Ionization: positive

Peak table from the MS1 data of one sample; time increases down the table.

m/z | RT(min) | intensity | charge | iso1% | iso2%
271.098 | 14.43 | 1.2e1 | - | - | -
541.564 | 14.43 | 4.1e0 | - | - | -
145.960 | 14.43 | 2.6e1 | - | - | -
539.195 | 14.43 | 2.4e1 | - | - | -
113.963 | 14.43 | 1.3e1 | - | - | -
604.587 | 14.43 | 9.1e0 | - | - | -
578.566 | 14.43 | 8.1e0 | - | - | -
545.214 | 14.43 | 6.1e0 | - | - | -
551.563 | 14.43 | 5.1e0 | - | - | -
312.274 | 14.44 | 7.1e0 | - | - | -
137.967 | 14.45 | 1.2e1 | - | - | -
632.653 | 14.45 | 7.3e0 | - | - | -
537.193 | 14.45 | 5.1e0 | - | - | -
274.905 | 14.45 | 4.9e0 | - | - | -
700.706 | 14.45 | 3.0e0 | - | - | -
141.002 | 14.46 | 4.1e1 | - | - | -
223.997 | 14.46 | 2.1e1 | - | - | -
270.103 | 14.47 | 1.9e1 | - | - | -
101.510 | 14.47 | 1.4e1 | - | - | -
224.993 | 14.47 | 5.1e0 | - | - | -
707.495 | 14.47 | 5.1e0 | - | - | -
183.963 | 14.48 | 5.1e0 | - | - | -
115.967 | 14.49 | 2.7e1 | - | - | -
470.479 | 14.49 | 8.1e0 | - | - | -
223.993 | 14.49 | 2.8e1 | - | - | -
102.129 | 14.49 | 1.1e1 | - | - | -
147.962 | 14.49 | 8.1e0 | - | - | -
618.628 | 14.49 | 5.1e0 | - | - | -
338.344 | 14.50 | 1.3e1 | - | - | -
490.439 | 14.50 | 7.1e0 | - | - | -
141.987 | 14.51 | 4.0e1 | - | - | -
552.542 | 14.51 | 1.0e1 | - | - | -
498.514 | 14.51 | 8.1e0 | - | - | -
715.207 | 14.51 | 8.1e0 | - | - | -
448.253 | 14.52 | 1.4e1 | - | - | -
607.600 | 14.52 | 7.1e0 | - | - | -
245.886 | 14.53 | 3.1e1 | - | - | -
145.956 | 14.53 | 2.0e1 | - | - | -
492.457 | 14.53 | 1.3e1 | - | - | -
101.011 | 14.53 | 1.0e1 | - | - | -
156.988 | 14.53 | 1.0e1 | - | - | -
101.074 | 14.54 | 2.5e1 | - | - | -
110.018 | 14.54 | 1.1e1 | - | - | -
100.957 | 14.54 | 7.1e0 | - | - | -
602.564 | 14.54 | 7.1e0 | - | - | -
146.985 | 14.54 | 9.1e0 | - | - | -
256.914 | 14.55 | 1.0e1 | - | - | -
530.476 | 14.55 | 5.0e0 | - | - | -
391.837 | 14.55 | 3.0e0 | - | - | -
142.998 | 14.56 | 1.8e1 | - | - | -
590.562 | 14.56 | 9.1e0 | - | - | -
511.491 | 14.57 | 7.1e0 | - | - | -
103.961 | 14.57 | 7.1e0 | - | - | -
685.127 | 14.57 | 5.1e0 | - | - | -
524.524 | 14.58 | 1.6e1 | - | - | -
113.964 | 14.58 | 1.2e1 | - | - | -
580.598 | 14.58 | 1.1e1 | - | - | -
466.431 | 14.58 | 1.0e1 | - | - | -
114.018 | 14.58 | 9.1e0 | - | - | -
536.545 | 14.59 | 1.0e1 | - | - | -
539.535 | 14.59 | 7.1e0 | - | - | -
186.987 | 14.60 | 3.4e1 | - | - | -
548.515 | 14.60 | 1.0e1 | - | - | -
304.985 | 14.60 | 6.1e0 | - | - | -
144.989 | 14.60 | 1.4e1 | - | - | -
245.882 | 14.61 | 2.6e1 | - | - | -
564.561 | 14.61 | 1.4e1 | - | - | -
138.976 | 14.61 | 1.1e1 | - | - | -
702.536 | 14.61 | 4.1e0 | - | - | -
496.476 | 14.62 | 1.5e1 | - | - | -
493.451 | 14.62 | 8.1e0 | - | - | -
479.443 | 14.62 | 3.0e0 | - | - | -
470.475 | 14.63 | 1.0e1 | - | - | -
550.537 | 14.64 | 1.0e1 | - | - | -
141.988 | 14.65 | 3.2e1 | - | - | -
223.992 | 14.65 | 2.5e1 | - | - | -
245.885 | 14.65 | 2.5e1 | - | - | -
145.959 | 14.65 | 2.0e1 | - | - | -
478.458 | 14.65 | 7.1e0 | - | - | -
144.984 | 14.65 | 1.8e1 | - | - | -
676.655 | 14.65 | 1.4e1 | - | - | -
485.279 | 14.66 | 1.5e1 | - | - | -
311.262 | 14.67 | 2.2e1 | - | - | -
618.598 | 14.67 | 1.0e1 | - | - | -
540.532 | 14.68 | 1.8e1 | - | - | -
620.592 | 14.68 | 1.3e1 | - | - | -
593.586 | 14.68 | 9.1e0 | - | - | -
250.872 | 14.68 | 7.1e0 | - | - | -
581.567 | 14.68 | 7.1e0 | - | - | -
541.202 | 14.70 | 2.4e1 | - | - | -
241.892 | 14.70 | 2.0e1 | - | - | -
548.522 | 14.70 | 1.5e1 | - | - | -
110.023 | 14.70 | 1.0e1 | - | - | -
628.569 | 14.70 | 8.1e0 | - | - | -
124.965 | 14.70 | 6.1e0 | - | - | -
109.523 | 14.70 | 5.1e0 | - | - | -
604.571 | 14.71 | 1.1e1 | - | - | -
273.170 | 14.71 | 8.4e0 | - | - | -
558.512 | 14.71 | 8.1e0 | - | - | -
449.259 | 14.71 | 7.1e0 | - | - | -
